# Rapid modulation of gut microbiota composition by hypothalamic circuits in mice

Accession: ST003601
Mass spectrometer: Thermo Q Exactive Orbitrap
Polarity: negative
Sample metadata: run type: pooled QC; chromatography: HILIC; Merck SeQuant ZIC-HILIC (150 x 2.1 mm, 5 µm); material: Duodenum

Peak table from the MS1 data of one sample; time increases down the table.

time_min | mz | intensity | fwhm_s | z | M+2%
4.88 | 245.1142 | 2.1e5 | 16 | - | -
4.88 | 175.0258 | 2.0e5 | 52 | - | -
4.88 | 255.8219 | 1.8e5 | 26 | - | -
4.88 | 257.8192 | 1.7e5 | 23 | - | -
4.88 | 286.0413 | 1.3e5 | 20 | - | -
4.88 | 530.2784 | 1.2e5 | 23 | - | -
4.88 | 359.1573 | 1.1e5 | 13 | - | -
4.88 | 211.0290 | 1.1e5 | 52 | - | -
4.88 | 158.8478 | 1.1e5 | 16 | - | -
4.88 | 116.9299 | 1.1e5 | 55 | - | -
4.88 | 207.0515 | 1.0e5 | 23 | - | -
4.88 | 211.0021 | 9.4e4 | 26 | - | -
4.88 | 332.1465 | 9.1e4 | 13 | - | -
4.88 | 225.0078 | 8.8e4 | 23 | - | -
4.88 | 99.0096 | 8.4e4 | 55 | - | -
4.88 | 163.9093 | 8.4e4 | 16 | - | -
4.88 | 166.8341 | 7.8e4 | 20 | - | -
4.88 | 738.5092 | 6.8e4 | 29 | 1 | -
4.88 | 248.9219 | 6.2e4 | 33 | - | -
4.88 | 137.0005 | 5.9e4 | 36 | - | -
4.88 | 189.0415 | 5.4e4 | 20 | - | -
4.88 | 305.0125 | 5.3e4 | 55 | - | -
4.88 | 128.9609 | 5.1e4 | 26 | - | -
4.88 | 107.9950 | 5.0e4 | 49 | - | -
4.88 | 80.9656 | 5.0e4 | 23 | - | -
4.88 | 368.1228 | 4.9e4 | 13 | - | -
4.88 | 158.0105 | 4.8e4 | 59 | - | -
4.88 | 140.0002 | 4.7e4 | 23 | - | -
4.88 | 189.0048 | 4.6e4 | 26 | - | -
4.88 | 191.8562 | 4.3e4 | 16 | - | -
4.88 | 124.9853 | 4.2e4 | 20 | - | -
4.88 | 145.0631 | 4.1e4 | 20 | - | -
4.88 | 152.9875 | 4.0e4 | 49 | - | -
4.88 | 582.2721 | 3.8e4 | 55 | - | -
4.88 | 152.9970 | 3.8e4 | 65 | - | -
4.88 | 154.0270 | 3.5e4 | 72 | - | -
4.88 | 123.9357 | 3.3e4 | 23 | - | -
4.88 | 164.0113 | 2.7e4 | 29 | - | -
4.88 | 577.1598 | 2.6e4 | 16 | - | -
4.93 | 404.1925 | 5.5e5 | 13 | - | -
4.93 | 411.1078 | 2.6e5 | 13 | 1 | -
4.93 | 440.1690 | 1.6e5 | 16 | - | -
4.93 | 438.1268 | 1.0e5 | 13 | - | -
4.93 | 375.1316 | 9.4e4 | 20 | - | -
4.93 | 139.0048 | 9.4e4 | 33 | - | -
4.93 | 467.1883 | 9.0e4 | 16 | - | -
4.93 | 890.4245 | 8.3e4 | 16 | - | -
4.93 | 214.8804 | 7.7e4 | 13 | - | -
4.93 | 88.9886 | 6.4e4 | 49 | - | -
4.93 | 308.1096 | 6.3e4 | 13 | - | -
4.93 | 165.9071 | 5.0e4 | 20 | - | -
4.93 | 392.1390 | 4.4e4 | 26 | - | -
4.93 | 221.0306 | 3.9e4 | 16 | - | -
4.93 | 363.1298 | 3.3e4 | 23 | - | -
4.99 | 291.0984 | 5.2e5 | 16 | 1 | -
4.99 | 66.0097 | 4.0e5 | 39 | - | -
4.99 | 156.0063 | 1.1e5 | 55 | - | -
4.99 | 327.0756 | 9.2e4 | 13 | - | -
4.99 | 255.0886 | 8.9e4 | 20 | - | -
4.99 | 330.1307 | 5.6e4 | 29 | - | -
4.99 | 127.9405 | 4.7e4 | 75 | - | -
5.04 | 91.0272 | 1.6e5 | 36 | - | -
5.04 | 756.3417 | 1.5e5 | 16 | 1 | -
5.04 | 85.0300 | 1.4e5 | 23 | - | -
5.04 | 111.0101 | 1.2e5 | 23 | - | -
5.04 | 333.0941 | 1.1e5 | 16 | - | -
5.04 | 61.9863 | 1.1e5 | 23 | - | -
5.04 | 110.0260 | 7.3e4 | 26 | - | -
5.04 | 68.0142 | 3.7e4 | 36 | - | -
5.04 | 183.0105 | 3.2e4 | 75 | - | -
5.04 | 142.9250 | 3.0e4 | 29 | - | -
5.10 | 357.0552 | 4.4e5 | 16 | - | -
5.10 | 182.9828 | 4.1e5 | 104 | - | -
5.10 | 182.9979 | 3.1e5 | 78 | - | -
5.10 | 229.0062 | 2.1e5 | 85 | - | -
5.10 | 187.0037 | 1.8e5 | 16 | - | -
5.10 | 265.0188 | 1.7e5 | 16 | - | -
5.10 | 371.0056 | 1.2e5 | 16 | - | -
5.10 | 151.0198 | 1.1e5 | 13 | - | -
5.10 | 373.0028 | 1.1e5 | 13 | - | -
5.10 | 189.0005 | 9.0e4 | 13 | - | -
5.10 | 112.9910 | 8.0e4 | 91 | - | -
5.10 | 200.0569 | 6.2e4 | 13 | - | -
5.10 | 228.9740 | 3.3e4 | 33 | - | -
5.15 | 303.0595 | 5.4e5 | 13 | - | -
5.15 | 197.0321 | 1.1e5 | 16 | - | -
5.15 | 664.3032 | 7.3e4 | 16 | - | -
5.15 | 239.9974 | 6.2e4 | 29 | - | -
5.15 | 539.1810 | 4.1e4 | 20 | - | -
5.15 | 362.1025 | 3.8e4 | 13 | - | -
5.15 | 150.0362 | 2.2e4 | 23 | - | -
5.21 | 125.9301 | 3.5e5 | 85 | - | -
5.21 | 182.9231 | 7.7e4 | 111 | - | -
5.26 | 155.0474 | 5.1e4 | 16 | - | -
5.32 | 706.3127 | 3.7e4 | 26 | - | -
5.37 | 514.3165 | 4.6e5 | 39 | - | -
5.37 | 168.9821 | 9.0e4 | 23 | - | -
5.37 | 183.0563 | 5.4e4 | 182 | - | -
5.42 | 182.9982 | 2.5e5 | 78 | - | -
5.42 | 444.3338 | 7.7e4 | 13 | - | -
5.42 | 163.0623 | 7.0e4 | 13 | - | -
5.42 | 514.6027 | 4.3e4 | 23 | - | -
5.42 | 91.0187 | 2.6e4 | 36 | - | -
5.48 | 145.0153 | 1.5e5 | 13 | - | -
5.48 | 91.9908 | 1.3e5 | 42 | - | -
5.48 | 79.9538 | 2.5e4 | 23 | - | -
5.53 | 513.9730 | 7.4e4 | 26 | - | -
5.53 | 182.9725 | 5.4e4 | 65 | - | -
5.53 | 71.7951 | 3.2e4 | 29 | - | -
5.53 | 79.9557 | 2.7e4 | 36 | - | -
5.58 | 128.5744 | 3.3e5 | 29 | - | -
5.58 | 515.3188 | 2.2e5 | 19 | - | -
5.58 | 128.8251 | 8.6e4 | 26 | - | -
5.58 | 271.1277 | 7.0e4 | 36 | - | -
5.58 | 514.5920 | 6.2e4 | 32 | - | -
5.58 | 79.9565 | 3.1e4 | 26 | - | -
5.64 | 357.0796 | 4.6e5 | 13 | - | -
5.64 | 515.3028 | 4.5e5 | 19 | - | -
5.64 | 91.0193 | 4.2e4 | 98 | - | -
5.69 | 80.9655 | 1.5e5 | 13 | - | -
5.69 | 556.3322 | 1.2e5 | 10 | - | -
5.75 | 188.0363 | 7.0e4 | 13 | - | -
5.80 | 473.1451 | 3.5e5 | 13 | 1 | -
5.80 | 408.0904 | 2.9e5 | 16 | - | -
5.80 | 229.0097 | 7.6e4 | 52 | - | -
5.80 | 189.0048 | 3.6e4 | 20 | - | -
5.80 | 167.8376 | 3.2e4 | 26 | - | -
5.80 | 183.0163 | 1.8e4 | 29 | - | -
5.86 | 137.0004 | 4.6e4 | 42 | - | -
5.91 | 515.2680 | 4.6e5 | 13 | - | -
5.91 | 286.0025 | 3.9e5 | 13 | - | -
5.91 | 128.0704 | 1.7e5 | 16 | - | -
5.91 | 271.9022 | 4.2e4 | 23 | - | -
5.91 | 151.0160 | 3.2e4 | 49 | - | -
5.91 | 212.9799 | 2.7e4 | 36 | - | -
5.96 | 438.9659 | 3.7e4 | 29 | - | -
5.96 | 146.0470 | 3.3e4 | 19 | - | -
5.96 | 154.0269 | 2.6e4 | 26 | - | -
6.02 | 66.0097 | 3.7e5 | 81 | - | -
6.02 | 197.8086 | 3.5e5 | 16 | - | -
6.02 | 255.8219 | 2.6e5 | 16 | - | -
6.02 | 214.8804 | 2.4e5 | 16 | - | -
6.02 | 195.8115 | 2.3e5 | 16 | - | -
6.02 | 158.8477 | 1.2e5 | 16 | - | -
6.02 | 191.8560 | 1.2e5 | 16 | - | -
6.02 | 259.8158 | 9.6e4 | 19 | - | -
6.02 | 185.8665 | 7.9e4 | 16 | - | -
6.02 | 161.8769 | 6.0e4 | 23 | - | -
6.02 | 142.9827 | 5.6e4 | 16 | - | -
6.02 | 139.0160 | 5.6e4 | 19 | - | -
6.02 | 138.8613 | 5.5e4 | 78 | - | -
6.02 | 204.0341 | 5.5e4 | 26 | - | -
6.02 | 153.0316 | 5.1e4 | 39 | - | -
6.02 | 699.4984 | 4.8e4 | 32 | - | -
6.02 | 116.9084 | 4.3e4 | 59 | - | -
6.02 | 125.0005 | 4.1e4 | 42 | - | -
6.02 | 85.0047 | 3.9e4 | 45 | - | -
6.02 | 666.1629 | 3.6e4 | 52 | - | -
6.02 | 128.9609 | 3.3e4 | 26 | - | -
6.02 | 182.0466 | 3.3e4 | 23 | - | -
6.02 | 672.4691 | 3.0e4 | 19 | - | -
6.02 | 122.9770 | 2.8e4 | 23 | - | -
6.02 | 162.0319 | 2.7e4 | 26 | - | -
6.02 | 164.0114 | 1.9e4 | 29 | - | -
6.07 | 231.9318 | 4.3e5 | 23 | - | -
6.07 | 169.0516 | 2.9e5 | 19 | - | -
6.07 | 83.0255 | 2.7e5 | 19 | - | -
6.07 | 146.0292 | 2.6e5 | 56 | - | -
6.07 | 245.9840 | 2.6e5 | 16 | - | -
6.07 | 257.8192 | 2.6e5 | 16 | - | -
6.07 | 129.0206 | 2.0e5 | 19 | - | -
6.07 | 133.0154 | 1.9e5 | 19 | - | -
6.07 | 238.0206 | 1.7e5 | 13 | - | -
6.07 | 96.0099 | 1.6e5 | 36 | - | -
6.07 | 211.0020 | 1.5e5 | 16 | - | -
6.07 | 199.8057 | 1.4e5 | 10 | - | -
6.07 | 103.0047 | 1.4e5 | 13 | - | -
6.07 | 190.9293 | 1.4e5 | 23 | - | -
6.07 | 229.0832 | 1.3e5 | 13 | - | -
6.07 | 119.0362 | 1.3e5 | 19 | - | -
6.07 | 71.0139 | 1.3e5 | 23 | - | -
6.07 | 498.2890 | 1.0e5 | 46 | 1 | -
6.07 | 99.0095 | 9.5e4 | 16 | - | -
6.07 | 159.8796 | 8.6e4 | 13 | - | -
6.07 | 248.9219 | 8.5e4 | 16 | - | -
6.07 | 236.0052 | 8.2e4 | 23 | - | -
6.07 | 126.0209 | 7.7e4 | 23 | - | -
6.07 | 100.0048 | 7.7e4 | 16 | - | -
6.07 | 166.8342 | 7.6e4 | 19 | - | -
6.07 | 156.0062 | 7.4e4 | 16 | - | -
6.07 | 69.0094 | 7.1e4 | 32 | - | -
6.07 | 137.0368 | 7.0e4 | 23 | - | -
6.07 | 140.0365 | 6.8e4 | 26 | - | -
6.07 | 164.0477 | 6.6e4 | 19 | - | -
6.07 | 72.9932 | 6.3e4 | 23 | - | -
6.07 | 212.9992 | 5.6e4 | 13 | - | -
6.07 | 141.8691 | 5.2e4 | 19 | - | -
6.07 | 134.0372 | 5.0e4 | 23 | - | -
6.07 | 161.0466 | 4.8e4 | 32 | - | -
6.07 | 107.9950 | 4.6e4 | 33 | - | -
6.07 | 265.1475 | 4.6e4 | 39 | - | -
6.07 | 163.9093 | 4.2e4 | 29 | - | -
6.07 | 116.9298 | 4.1e4 | 33 | - | -
6.07 | 177.0417 | 3.9e4 | 19 | - | -
6.07 | 110.0260 | 3.9e4 | 49 | - | -
6.07 | 158.0105 | 3.8e4 | 39 | - | -
6.07 | 126.9062 | 3.7e4 | 19 | - | -
6.07 | 232.9317 | 3.7e4 | 13 | - | -
6.07 | 142.9997 | 3.4e4 | 16 | - | -
6.07 | 96.9610 | 3.4e4 | 55 | - | -
6.07 | 113.0257 | 3.3e4 | 49 | - | -
6.07 | 127.9405 | 3.2e4 | 26 | - | -
6.07 | 171.9480 | 3.1e4 | 26 | - | -
6.07 | 63.9925 | 3.1e4 | 43 | - | -
6.07 | 164.9950 | 2.6e4 | 58 | - | -
6.07 | 161.0111 | 2.4e4 | 16 | - | -
6.13 | 239.0442 | 4.8e5 | 13 | - | -
6.13 | 528.2623 | 2.3e5 | 16 | - | -
6.13 | 183.0010 | 1.1e5 | 19 | - | -
6.13 | 212.0419 | 5.5e4 | 13 | - | -
6.13 | 109.0419 | 5.4e4 | 59 | - | -
6.13 | 82.9465 | 5.4e4 | 13 | - | -
6.13 | 136.0163 | 5.2e4 | 55 | - | -
6.13 | 122.0260 | 4.7e4 | 39 | - | -
6.13 | 90.9879 | 3.1e4 | 26 | - | -
6.13 | 137.9679 | 2.8e4 | 13 | - | -
6.18 | 718.3599 | 3.1e5 | 10 | - | -
6.18 | 173.0575 | 2.3e5 | 13 | - | -
6.18 | 337.0389 | 5.4e4 | 23 | - | -
6.18 | 182.9242 | 4.9e4 | 23 | - | -
6.18 | 103.0410 | 4.0e4 | 59 | - | -
6.24 | 247.0934 | 5.4e5 | 13 | - | -
6.24 | 199.0385 | 4.4e5 | 13 | - | -
6.24 | 762.3885 | 3.3e5 | 13 | - | -
6.24 | 226.0574 | 2.3e5 | 13 | - | -
6.24 | 555.2737 | 2.3e5 | 13 | - | -
6.24 | 90.9811 | 2.0e5 | 49 | - | -
6.24 | 310.0888 | 1.1e5 | 13 | - | -
6.24 | 201.0354 | 1.1e5 | 13 | - | -
6.24 | 175.0032 | 4.5e4 | 65 | - | -
6.24 | 79.9542 | 1.8e4 | 19 | - | -
6.29 | 514.2332 | 1.7e5 | 19 | - | -
6.29 | 271.1276 | 7.1e4 | 23 | - | -
6.29 | 742.5398 | 6.9e4 | 39 | - | -
6.29 | 514.3579 | 6.4e4 | 13 | - | -
6.29 | 509.2877 | 5.5e4 | 16 | - | -
6.29 | 388.9693 | 3.7e4 | 33 | - | -
6.29 | 79.9550 | 3.5e4 | 16 | - | -
6.34 | 507.2730 | 1.6e5 | 16 | - | -
6.34 | 515.3189 | 1.4e5 | 19 | - | -
6.34 | 539.1227 | 9.1e4 | 13 | - | -
6.34 | 514.6010 | 6.1e4 | 16 | - | -
6.34 | 582.2735 | 4.1e4 | 23 | - | -
6.40 | 706.3121 | 1.2e5 | 23 | 1 | -
6.45 | 528.2987 | 2.8e5 | 10 | - | -
6.45 | 778.5779 | 9.9e4 | 13 | - | -
6.45 | 129.0318 | 2.4e4 | 13 | - | -
6.51 | 722.5145 | 5.5e5 | 10 | - | -
6.51 | 80.9656 | 5.4e5 | 20 | - | -
6.51 | 885.5520 | 5.0e5 | 13 | 1 | 15
6.51 | 483.2726 | 4.3e5 | 10 | - | -
6.51 | 748.5310 | 3.2e5 | 13 | 1 | -
6.51 | 216.0993 | 2.0e5 | 10 | - | -
6.51 | 752.5579 | 9.2e4 | 13 | - | -
6.51 | 883.5351 | 8.2e4 | 17 | - | -
6.51 | 137.0255 | 5.7e4 | 49 | - | -
6.51 | 110.0009 | 3.1e4 | 13 | - | -
6.56 | 790.5412 | 4.9e5 | 13 | 1 | -
6.56 | 508.2215 | 3.3e5 | 13 | - | -
6.56 | 764.5263 | 3.3e5 | 13 | - | -
6.56 | 857.5210 | 1.9e5 | 13 | 1 | -
6.56 | 91.0270 | 1.6e5 | 30 | - | -
6.62 | 762.5109 | 3.7e5 | 10 | - | -
6.62 | 163.9094 | 6.0e4 | 13 | - | -
6.73 | 740.5235 | 4.4e5 | 13 | 1 | -
6.73 | 91.0182 | 5.5e4 | 29 | - | -
6.73 | 116.0366 | 3.9e4 | 160 | - | -
6.79 | 714.5094 | 5.0e5 | 19 | 1 | 14
6.79 | 515.3194 | 4.4e5 | 23 | - | -
6.79 | 514.3363 | 4.3e5 | 16 | 1 | -
6.79 | 271.1268 | 1.2e5 | 20 | - | -
6.79 | 92.0107 | 6.0e4 | 75 | - | -
6.79 | 79.9560 | 3.9e4 | 13 | - | -
6.79 | 270.7443 | 3.3e4 | 13 | - | -
6.79 | 90.9859 | 2.9e4 | 30 | - | -
6.79 | 71.7951 | 2.9e4 | 43 | - | -
6.79 | 126.9304 | 2.5e4 | 36 | - | -
6.84 | 833.5193 | 2.5e5 | 19 | 1 | -
6.84 | 128.8251 | 2.3e5 | 16 | - | -
6.84 | 91.9902 | 1.7e5 | 26 | - | -
6.95 | 861.5525 | 2.3e5 | 23 | 1 | -
6.95 | 706.3132 | 2.2e5 | 16 | 1 | -
6.95 | 136.0528 | 5.0e4 | 45 | - | -
7.00 | 135.9722 | 4.1e5 | 71 | - | -
7.00 | 71.0139 | 3.4e5 | 13 | - | -
7.00 | 66.0097 | 2.8e5 | 71 | - | -
7.00 | 182.9979 | 2.5e5 | 55 | - | -
7.00 | 342.2400 | 2.3e5 | 10 | - | -
7.00 | 229.0063 | 2.3e5 | 101 | - | -
7.00 | 146.0293 | 2.0e5 | 42 | - | -
7.00 | 90.0284 | 1.4e5 | 78 | - | -
7.00 | 248.0798 | 9.1e4 | 16 | - | -
7.00 | 138.0321 | 8.5e4 | 49 | - | -
7.00 | 158.9921 | 8.5e4 | 74 | - | -
7.00 | 164.0477 | 8.3e4 | 49 | - | -
7.00 | 191.9949 | 5.5e4 | 39 | - | -
7.00 | 129.0319 | 4.8e4 | 49 | - | -
7.00 | 433.2363 | 4.1e4 | 29 | - | -
7.00 | 162.0319 | 3.2e4 | 13 | - | -
7.05 | 136.8644 | 4.7e5 | 16 | - | -
7.05 | 377.0702 | 4.6e5 | 13 | - | -
7.05 | 105.0205 | 4.3e5 | 29 | - | -
7.05 | 147.0310 | 2.4e5 | 55 | - | -
7.05 | 227.0064 | 1.3e5 | 42 | - | -
7.05 | 723.9826 | 1.0e5 | 23 | 2 | -
7.05 | 138.8615 | 7.6e4 | 13 | - | -
7.05 | 182.9228 | 5.7e4 | 65 | - | -
7.05 | 163.9093 | 5.4e4 | 16 | - | -
7.05 | 85.0047 | 4.3e4 | 45 | - | -
7.05 | 666.1639 | 3.8e4 | 49 | - | -
7.11 | 162.8402 | 5.1e5 | 19 | - | -
7.11 | 182.9827 | 3.1e5 | 71 | - | -
7.11 | 292.0308 | 1.2e5 | 49 | - | -
7.11 | 139.0049 | 8.0e4 | 16 | - | -
7.11 | 136.0164 | 6.5e4 | 29 | - | -
7.11 | 107.9951 | 5.3e4 | 42 | - | -
7.11 | 564.6461 | 3.4e4 | 39 | - | -
7.11 | 157.8730 | 3.3e4 | 19 | - | -
7.11 | 191.0154 | 3.1e4 | 29 | - | -
7.16 | 187.8617 | 4.8e5 | 16 | - | -
7.16 | 71.0139 | 4.1e5 | 32 | - | -
7.16 | 221.0307 | 3.6e5 | 10 | - | -
7.16 | 189.8588 | 3.2e5 | 16 | - | -
7.16 | 91.0274 | 2.7e5 | 26 | - | -
7.16 | 96.0099 | 1.8e5 | 75 | - | -
7.16 | 164.8371 | 1.6e5 | 19 | - | -
7.16 | 371.0045 | 1.5e5 | 45 | - | -
7.16 | 168.0150 | 1.4e5 | 19 | - | -
7.16 | 214.8804 | 1.1e5 | 16 | - | -
7.16 | 183.0052 | 9.9e4 | 19 | - | -
7.16 | 63.9925 | 6.9e4 | 19 | - | -
7.16 | 197.8086 | 6.9e4 | 16 | - | -
7.16 | 140.0366 | 6.1e4 | 68 | - | -
7.16 | 295.0305 | 4.9e4 | 42 | - | -
7.16 | 192.0238 | 4.4e4 | 39 | - | -
7.16 | 191.8562 | 4.3e4 | 13 | - | -
7.16 | 171.0787 | 4.1e4 | 26 | - | -
7.16 | 194.0828 | 3.9e4 | 19 | - | -
7.16 | 135.0213 | 3.8e4 | 16 | - | -
7.16 | 311.1683 | 3.7e4 | 62 | - | -
7.16 | 229.0858 | 3.7e4 | 19 | - | -
7.16 | 112.0167 | 3.2e4 | 29 | - | -
7.16 | 151.9999 | 2.6e4 | 23 | - | -
7.21 | 80.9652 | 5.4e5 | 13 | - | -
7.21 | 254.9509 | 5.1e5 | 13 | - | -
7.21 | 243.1714 | 4.8e5 | 13 | - | -
7.21 | 180.8139 | 4.5e5 | 16 | - | -
7.21 | 126.9236 | 4.1e5 | 13 | - | -
7.21 | 124.9256 | 4.0e5 | 13 | - | -
7.21 | 723.4793 | 1.7e5 | 23 | - | -
7.21 | 182.8114 | 1.1e5 | 13 | - | -
7.21 | 103.0410 | 7.4e4 | 72 | - | -
7.21 | 210.9697 | 5.5e4 | 13 | - | -
7.21 | 127.9405 | 4.5e4 | 45 | - | -
7.21 | 228.9017 | 4.4e4 | 42 | - | -
7.21 | 250.0028 | 4.1e4 | 45 | - | -
7.21 | 182.0467 | 3.8e4 | 19 | - | -
7.27 | 199.9974 | 3.7e5 | 16 | - | -
7.27 | 254.0266 | 1.5e5 | 42 | - | -
7.27 | 152.9874 | 1.1e5 | 29 | - | -
7.27 | 418.0272 | 9.2e4 | 10 | - | -
7.27 | 121.0308 | 7.5e4 | 85 | - | -
7.27 | 134.8959 | 6.3e4 | 45 | - | -
7.27 | 79.9566 | 4.0e4 | 13 | - | -
7.27 | 151.0159 | 3.5e4 | 32 | - | -
7.27 | 134.0373 | 3.1e4 | 29 | - | -
7.32 | 810.5304 | 5.1e5 | 16 | 1 | -
7.32 | 834.5296 | 3.7e5 | 13 | 1 | 27
7.32 | 90.9814 | 3.0e5 | 39 | - | -
7.32 | 315.0392 | 2.4e5 | 13 | - | -
7.32 | 241.9801 | 1.8e5 | 13 | - | -
7.32 | 365.0363 | 1.1e5 | 49 | - | -
7.32 | 352.9243 | 1.0e5 | 45 | - | -
7.32 | 354.9213 | 9.8e4 | 45 | - | -
7.32 | 236.9715 | 9.1e4 | 13 | - | -
7.32 | 103.0048 | 9.1e4 | 75 | - | -
7.32 | 72.9932 | 8.7e4 | 45 | - | -
7.32 | 137.0256 | 7.1e4 | 71 | - | -
7.32 | 360.0973 | 6.6e4 | 16 | - | -
7.32 | 347.0258 | 5.5e4 | 42 | - | -
7.32 | 137.0005 | 4.5e4 | 26 | - | -
7.32 | 191.0106 | 4.5e4 | 45 | - | -
7.32 | 154.0158 | 3.2e4 | 19 | - | -
7.32 | 163.0161 | 2.9e4 | 29 | - | -
7.32 | 136.9925 | 2.8e4 | 26 | - | -
7.38 | 297.0461 | 3.9e5 | 13 | - | -
7.38 | 85.0300 | 3.9e5 | 52 | - | -
7.38 | 214.0575 | 2.0e5 | 23 | - | -
7.38 | 383.0469 | 1.5e5 | 29 | - | -
7.38 | 263.0405 | 1.0e5 | 45 | - | -
